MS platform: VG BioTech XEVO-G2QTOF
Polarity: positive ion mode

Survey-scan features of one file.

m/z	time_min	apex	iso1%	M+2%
589.415	11.66	8.3e2	-	-
721.488	11.66	9.4e2	-	-
289.141	11.67	6.5e2	-	-
898.601	11.67	5.7e2	-	-
593.279	11.67	6.3e2	-	-
809.534	11.68	7.0e2	-	-
633.429	11.68	6.8e2	40	27
853.567	11.69	8.1e2	-	-
593.273	11.69	6.6e2	-	-
809.548	11.69	9.0e2	-	-
721.479	11.69	5.8e2	-	-
545.380	11.70	6.3e2	-	-
721.486	11.70	6.6e2	-	-
135.080	11.70	1.2e3	-	-
809.535	11.70	6.6e2	62	-
677.462	11.70	7.4e2	30	-
897.578	11.70	6.2e2	-	-
457.270	11.71	8.5e2	-	-
158.117	11.71	6.8e2	-	-
225.168	11.71	6.2e2	-	-
765.517	11.71	7.3e2	-	-
527.231	11.71	7.3e2	33	-
367.186	11.71	5.9e2	-	-
593.279	11.72	5.6e2	-	-
104.107	11.72	1.1e3	-	-
897.602	11.72	5.7e2	-	-
526.229	11.73	1.0e3	-	-
457.266	11.73	6.1e2	-	-
289.142	11.74	6.2e2	-	-
419.317	11.74	6.6e2	-	-
608.296	11.74	6.5e2	-	-
419.313	11.75	6.6e2	-	-
354.408	11.75	6.0e2	-	-
349.178	11.75	6.2e2	-	-
289.144	11.77	6.6e2	-	-
335.198	11.78	6.4e2	-	-
526.231	11.78	6.1e2	-	-
245.115	11.80	1.1e3	-	-
637.402	11.80	6.1e2	-	-
158.117	11.81	5.4e2	-	-
814.504	11.82	5.8e2	-	-
813.489	11.82	1.2e3	-	-
645.239	11.84	5.4e2	-	-
814.501	11.84	1.1e3	-	-
607.295	11.84	1.2e3	-	-
815.493	11.86	5.4e2	-	-
289.140	11.86	6.4e2	-	-
813.494	11.86	2.0e3	-	-
289.142	11.86	6.2e2	-	-
354.410	11.87	5.6e2	-	-
814.490	11.88	1.0e3	-	-
245.116	11.88	1.2e3	-	-
153.138	11.91	7.0e2	-	-
504.299	11.91	6.0e2	-	-
813.490	11.91	8.6e2	57	-
969.648	11.92	6.8e2	-	-
504.308	11.92	5.7e2	-	-
289.142	11.93	7.2e2	-	-
225.167	11.93	5.9e2	-	-
925.622	11.93	1.1e3	-	-
969.644	11.93	9.9e2	-	-
526.320	11.93	8.0e2	-	-
837.563	11.94	6.9e2	45	-
925.605	11.96	8.1e2	-	-
607.286	11.96	5.4e2	49	-
793.546	11.97	1.4e3	-	-
837.571	11.97	1.4e3	-	-
504.310	11.97	9.9e2	-	-
705.497	11.97	5.6e2	-	-
881.595	11.97	1.5e3	-	-
607.298	11.97	5.5e2	-	-
881.617	11.97	6.2e2	-	-
969.678	11.97	6.0e2	-	-
705.505	11.97	5.6e2	-	-
793.562	11.98	6.9e2	-	-
881.581	11.98	8.7e2	-	-
837.570	11.98	1.2e3	47	-
925.625	11.98	1.4e3	42	-
749.521	11.99	1.2e3	-	-
882.590	11.99	7.2e2	-	-
661.460	11.99	6.8e2	-	-
969.657	11.99	6.7e2	-	-
881.593	11.99	1.6e3	-	-
794.550	11.99	5.5e2	-	-
661.450	11.99	5.4e2	-	-
881.607	12.00	9.0e2	36	-
146.981	12.00	5.7e2	-	-
661.467	12.00	1.1e3	-	-
158.117	12.00	5.4e2	-	-
749.512	12.01	1.1e3	-	-
617.440	12.01	8.5e2	-	-
837.580	12.02	9.2e2	-	-
662.471	12.02	6.0e2	37	-
705.492	12.02	1.1e3	-	-
969.646	12.02	8.4e2	-	-
504.307	12.02	5.9e2	-	-
881.603	12.02	8.8e2	68	-
617.449	12.02	8.0e2	-	-
837.571	12.03	9.0e2	-	-
881.597	12.04	8.8e2	-	-
146.978	12.04	5.4e2	-	-
245.113	12.04	7.7e2	-	-
289.145	12.05	7.0e2	-	-
225.166	12.05	6.0e2	-	-
573.413	12.05	6.7e2	-	-
349.178	12.05	6.2e2	-	-
705.494	12.06	5.5e2	-	-
124.086	12.07	5.6e2	-	-
793.536	12.07	6.7e2	-	-
661.456	12.08	6.9e2	-	-
881.587	12.08	6.1e2	-	-
354.410	12.08	5.5e2	-	-
837.570	12.09	5.9e2	-	-
607.299	12.11	5.7e2	-	-
465.334	12.11	1.3e3	33	-
427.375	12.11	5.5e2	-	-
245.115	12.14	1.2e3	-	-
85.076	12.14	2.0e3	-	-
225.166	12.14	6.0e2	-	-
465.333	12.14	1.3e3	26	-
153.138	12.16	6.7e2	-	-
354.408	12.16	6.1e2	33	-
607.291	12.16	5.4e2	-	-
245.117	12.17	9.5e2	-	-
289.141	12.18	6.7e2	-	-
158.117	12.19	6.0e2	-	-
465.343	12.20	6.5e2	-	-
289.138	12.21	5.5e2	-	-
245.114	12.22	1.1e3	-	-
104.105	12.22	6.4e2	-	-
135.080	12.23	7.4e2	-	-
245.114	12.24	1.0e3	-	-
289.140	12.27	6.1e2	-	-
234.964	12.29	5.8e2	-	-
153.138	12.30	6.6e2	-	-
525.224	12.33	1.6e3	-	-
124.086	12.35	5.4e2	-	-
146.979	12.37	5.4e2	-	-
525.237	12.39	7.4e2	-	-
525.224	12.40	1.5e3	34	-
289.142	12.41	5.7e2	-	-
234.962	12.42	5.5e2	-	-
153.138	12.42	5.4e2	-	-
289.139	12.43	7.0e2	-	-
234.964	12.44	5.4e2	-	-
245.115	12.44	1.2e3	-	-
559.092	12.45	6.5e2	-	-
557.095	12.45	1.1e3	-	-
225.169	12.46	5.8e2	-	-
558.094	12.49	6.7e2	-	-
525.225	12.51	1.4e3	-	-
289.139	12.51	6.7e2	-	-
289.142	12.53	7.0e2	-	-
234.963	12.56	5.7e2	-	-
130.158	12.57	8.6e2	-	-
146.979	12.59	1.1e3	-	-
254.153	12.59	6.6e2	-	-
225.167	12.60	7.5e2	-	-
153.138	12.60	9.4e2	-	-
236.962	12.62	5.6e2	-	-
254.150	12.62	5.5e2	-	-
104.106	12.63	1.6e3	-	-
135.080	12.63	6.3e2	-	-
112.086	12.64	8.5e2	7	-
289.141	12.64	7.1e2	-	-
245.114	12.66	9.2e2	-	-
225.164	12.67	5.5e2	-	-
525.225	12.67	1.3e3	-	-
128.106	12.69	1.5e3	-	-
525.226	12.72	1.3e3	-	-
234.963	12.73	6.5e2	-	-
245.114	12.74	8.3e2	-	-
124.085	12.74	5.9e2	-	-
289.139	12.76	6.0e2	-	-
525.223	12.76	1.4e3	18	22
236.962	12.76	5.5e2	-	-
526.230	12.77	5.6e2	-	-
158.117	12.77	1.0e3	14	-
284.911	12.77	9.0e2	-	-
485.105	12.77	1.6e3	-	-
313.905	12.77	8.2e2	-	-
409.181	12.77	6.7e2	-	-
365.156	12.77	6.4e2	-	-
382.927	12.77	5.5e2	31	-
975.549	12.77	5.5e2	34	-
160.097	12.78	1.7e3	-	-
145.954	12.78	1.6e3	-	-
131.533	12.78	1.6e3	-	-
138.054	12.78	1.5e3	-	-
121.064	12.78	1.5e3	-	-
135.080	12.78	1.1e3	-	-
354.933	12.78	1.1e3	-	-
116.070	12.78	1.0e3	-	-
110.009	12.78	7.7e2	-	-
251.137	12.78	7.5e2	-	-
182.022	12.78	7.4e2	-	-
351.068	12.78	7.1e2	-	-
453.208	12.78	7.1e2	-	-
337.086	12.78	6.3e2	-	-
412.214	12.78	6.2e2	-	-
411.103	12.78	5.7e2	-	-
651.259	12.78	5.5e2	-	-
176.091	12.78	1.9e3	-	-
203.562	12.78	6.5e2	36	-
176.011	12.78	8.0e2	-	-
251.140	12.78	7.1e2	-	-
354.930	12.78	1.1e3	-	-
343.927	12.78	5.4e2	-	-
445.049	12.78	1.7e3	17	41
145.047	12.78	5.8e2	-	-
178.990	12.79	1.0e3	-	-
163.039	12.79	7.9e2	-	-
137.963	12.79	6.7e2	-	-
127.038	12.79	5.8e2	-	-
220.538	12.79	9.4e2	-	-
113.103	12.79	7.6e2	-	-
225.198	12.79	6.0e2	-	-
130.049	12.79	1.4e3	-	-
309.014	12.79	7.6e2	-	-
136.063	12.79	5.7e2	-	-
94.045	12.79	1.4e3	-	-
181.989	12.79	8.0e2	-	-
109.521	12.79	7.6e2	-	-
154.966	12.79	7.1e2	-	-
236.991	12.79	6.5e2	-	-
152.035	12.79	6.5e2	-	-
200.024	12.79	5.8e2	-	-
148.060	12.79	1.1e3	-	-
302.896	12.79	9.2e2	-	-
113.101	12.79	6.7e2	-	-
291.889	12.80	9.8e2	-	-
132.530	12.80	9.1e2	-	-
89.506	12.80	8.0e2	-	-
497.259	12.80	5.4e2	-	-
110.019	12.80	2.1e3	-	-
156.990	12.80	2.0e3	-	-
182.984	12.80	1.6e3	-	-
131.533	12.80	1.4e3	-	-
293.886	12.80	8.9e2	-	-
91.005	12.80	6.3e2	-	-
153.960	12.80	6.2e2	-	-
99.968	12.80	6.0e2	-	-
141.958	12.80	1.3e3	-	-
114.016	12.80	8.2e2	-	-
99.512	12.80	7.9e2	-	-
174.957	12.80	7.1e2	-	-
167.012	12.80	5.7e2	-	-
201.975	12.80	1.3e3	-	-
130.052	12.80	8.5e2	-	-
92.503	12.80	6.2e2	-	-
91.007	12.80	8.2e2	-	-
115.964	12.81	1.2e3	-	-
158.985	12.81	7.5e2	-	-
195.993	12.81	1.2e3	-	-
169.085	12.84	5.7e2	-	-
182.981	12.85	6.4e2	-	-
169.089	12.85	6.3e2	-	-
112.519	12.87	7.7e2	11	-
167.998	12.88	1.1e3	14	-
158.961	12.88	1.1e3	8	-
158.002	12.88	1.5e3	-	-
149.988	12.88	8.1e2	-	-
130.007	12.88	9.2e2	-	-
90.508	12.88	8.6e2	-	-
143.039	12.88	5.7e2	-	-
126.971	12.88	1.1e3	-	-
172.956	12.89	6.5e2	-	-
256.916	12.92	6.8e2	-	-
241.878	12.92	6.6e2	-	-
182.964	12.93	5.5e2	-	-
254.916	12.94	6.6e2	-	-
241.883	12.94	1.2e3	-	-
282.910	12.94	1.1e3	-	-
165.982	12.94	8.1e2	-	-
241.885	12.95	1.4e3	-	-
144.982	12.95	5.8e2	-	-
184.985	12.97	9.3e2	-	-
102.013	12.97	5.9e2	-	-
89.506	13.00	1.5e3	-	-
110.520	13.00	5.8e2	-	-
169.976	13.01	1.0e3	-	-
154.966	13.01	5.5e2	-	-
169.979	13.03	7.4e2	-	-
241.882	13.04	6.1e2	-	-
169.974	13.07	9.6e2	-	-
202.951	13.09	6.3e2	-	-
113.963	13.10	2.0e3	8	-
182.962	13.11	5.4e2	-	-
169.977	13.12	8.5e2	16	-
171.992	13.14	1.1e3	-	-
156.965	13.17	5.4e2	-	-
182.962	13.18	6.1e2	-	-
128.950	13.19	1.4e3	-	-
169.977	13.22	8.0e2	-	-
202.952	13.23	5.5e2	-	-
184.983	13.23	5.5e2	-	-
186.956	13.25	1.7e3	-	-
184.986	13.25	6.4e2	-	-
184.983	13.25	5.4e2	12	-
159.964	13.27	7.9e2	-	-
169.977	13.29	5.9e2	-	-
159.967	13.32	6.9e2	13	-
184.986	13.32	5.6e2	-	-
159.969	13.44	5.9e2	-	-
97.968	13.45	5.4e2	9	-
159.968	13.54	8.4e2	-	-
139.962	13.59	6.8e2	-	-
139.963	13.63	6.1e2	-	-
143.959	13.64	6.9e2	-	-
159.968	13.69	9.5e2	-	-
186.957	13.73	8.4e2	-	-
142.960	13.78	6.2e2	-	-
159.969	13.79	7.8e2	-	-
143.959	13.81	5.6e2	-	-
186.956	13.88	8.4e2	-	-
159.968	13.88	7.3e2	-	-
145.929	13.88	5.6e2	-	-
142.959	13.89	6.2e2	-	-
143.959	13.94	5.7e2	5	21
139.963	13.95	6.1e2	-	-
163.940	13.96	5.7e2	-	-
146.937	13.99	6.2e2	-	-
159.968	14.00	7.3e2	-	-
118.942	14.02	1.6e3	9	-
128.951	14.09	6.9e2	-	-
163.940	14.09	6.2e2	-	-
163.938	14.10	5.5e2	-	-
117.935	14.22	5.4e2	-	-
182.985	14.23	6.6e2	-	-
159.967	14.32	5.5e2	12	42
117.935	14.34	5.4e2	-	-
163.940	14.34	8.0e2	-	-
163.938	14.47	5.4e2	-	-
118.942	14.72	7.7e2	-	-
163.939	14.81	5.7e2	-	-
163.940	14.84	6.7e2	-	-
118.942	14.88	5.9e2	-	-
163.937	14.91	7.0e2	-	-
163.941	14.92	7.0e2	-	-
